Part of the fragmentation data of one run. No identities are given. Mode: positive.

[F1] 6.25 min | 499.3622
463.342 | 100
445.332 | 60
481.353 | 55
259.205 | 42
237.149 | 36
427.321 | 31
95.086 | 26
201.164 | 25
409.309 | 24
99.081 | 23
221.154 | 23
219.138 | 22
81.070 | 20
333.279 | 18
113.096 | 16
241.195 | 16
133.101 | 15
239.164 | 15
119.086 | 15
159.117 | 14
185.132 | 14
107.086 | 13
347.294 | 13
109.101 | 8
121.101 | 8
335.294 | 8
145.101 | 8
351.253 | 7
147.117 | 7
83.086 | 7
317.247 | 7
175.148 | 6
101.060 | 6
131.085 | 6
333.242 | 6
203.143 | 6

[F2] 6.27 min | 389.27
371.258 | 100
325.252 | 69
353.247 | 27
389.268 | 14
147.117 | 11
335.237 | 10
307.241 | 6
145.101 | 5
165.127 | 4

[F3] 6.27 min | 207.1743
207.174 | 100
189.164 | 58
95.086 | 19
109.101 | 14
133.101 | 14
81.070 | 11
107.086 | 10
137.096 | 10
119.086 | 10
121.101 | 9
147.116 | 6
93.070 | 6
123.117 | 5
97.102 | 5
83.086 | 5
161.132 | 5
135.117 | 5
151.112 | 4
115.964 | 4
149.132 | 4
105.070 | 3
163.148 | 2
91.055 | 2
125.096 | 2
111.081 | 2

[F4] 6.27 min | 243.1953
207.174 | 100
189.164 | 84
95.086 | 68
179.179 | 58
109.101 | 57
81.070 | 48
123.117 | 43
97.102 | 30
83.086 | 24
225.185 | 17
133.101 | 16
107.086 | 14
137.096 | 13
121.101 | 10
119.086 | 9
137.132 | 9
147.117 | 6
149.133 | 5
151.112 | 5
93.070 | 5
161.132 | 5
135.117 | 5
111.117 | 4
165.163 | 4
197.190 | 3
183.174 | 3

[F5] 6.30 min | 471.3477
299.259 | 100
471.352 | 88
453.338 | 69
205.158 | 67
425.341 | 56
435.318 | 34
407.329 | 33
203.179 | 26
109.102 | 26
201.163 | 26
177.163 | 25
95.086 | 24
219.174 | 20
119.086 | 19
133.101 | 18
175.148 | 18
417.301 | 18
189.163 | 16
81.070 | 15
277.180 | 15
107.086 | 14
187.148 | 14
345.243 | 14
247.169 | 14
163.148 | 13
135.116 | 13
121.101 | 12
149.133 | 8
161.132 | 8
123.117 | 8
381.280 | 7
435.251 | 7
213.165 | 7
145.101 | 7
147.116 | 7
265.178 | 7

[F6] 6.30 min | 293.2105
293.211 | 100
275.200 | 21
151.112 | 12
95.086 | 9
109.101 | 6
257.189 | 5
121.101 | 5
81.070 | 5
119.085 | 5
223.133 | 4
161.132 | 2
93.071 | 2
177.127 | 2
95.050 | 2
159.116 | 2
163.111 | 2
99.081 | 2
107.086 | 2
133.101 | 2
175.148 | 2
168.101 | 2
137.096 | 2
149.095 | 2
239.179 | 2
123.081 | 2
83.086 | 2
201.164 | 2
161.096 | 2
167.107 | 2
135.117 | 2
173.132 | 2
229.195 | 2
139.111 | 2
97.102 | 1
235.170 | 1
147.116 | 1

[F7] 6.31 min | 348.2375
151.148 | 100
95.086 | 96
271.190 | 58
211.169 | 40
81.070 | 27
109.101 | 27

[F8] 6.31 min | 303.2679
285.257 | 100
303.269 | 21
149.132 | 15
135.117 | 14
189.164 | 12
175.148 | 12
95.086 | 12
203.179 | 10
109.101 | 8
161.132 | 7
163.148 | 7
81.070 | 7
121.101 | 6
123.117 | 5
147.117 | 4
259.242 | 4
177.164 | 3

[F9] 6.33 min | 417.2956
312.253 | 100
399.285 | 93
145.061 | 73
106.050 | 44
237.221 | 21
381.274 | 20
284.258 | 17
163.071 | 13
266.247 | 12
187.071 | 7
116.034 | 4

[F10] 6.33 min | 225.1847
189.164 | 100
95.086 | 83
207.174 | 72
109.101 | 70
81.070 | 64
165.164 | 61
123.117 | 40
179.179 | 34
97.101 | 31
133.101 | 26
83.086 | 26
225.184 | 25
119.086 | 17
107.086 | 15
147.116 | 14
207.083 | 13
137.096 | 13
121.101 | 12
163.148 | 12
93.070 | 10
111.117 | 9
135.117 | 9
151.112 | 9
105.070 | 8
137.132 | 8
161.132 | 8
91.055 | 7
149.132 | 6
197.189 | 6
201.973 | 6
85.065 | 5
127.112 | 5
123.080 | 4
79.055 | 4

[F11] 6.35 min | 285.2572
285.257 | 100
189.164 | 15
203.179 | 13
135.117 | 12
149.132 | 12
175.148 | 12
123.117 | 8
109.102 | 8
95.086 | 7
161.132 | 7
229.194 | 7
81.070 | 5
163.148 | 5
121.101 | 5
215.179 | 4
147.117 | 4
97.102 | 3
107.086 | 3
201.163 | 3
137.132 | 2
93.070 | 2
177.164 | 1
151.148 | 1
105.070 | 1
133.101 | 1
83.086 | 1
119.086 | 1
187.148 | 1
243.210 | 1

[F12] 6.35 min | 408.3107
355.263 | 100
373.273 | 64
408.311 | 36
337.252 | 29
319.241 | 5
391.281 | 3

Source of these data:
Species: Homo sapiens
MS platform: Q Exactive
Method: Q Exactive
Material: feces
Data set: AMG SeedGrant
Keywords: fecal, American gut, uk gut
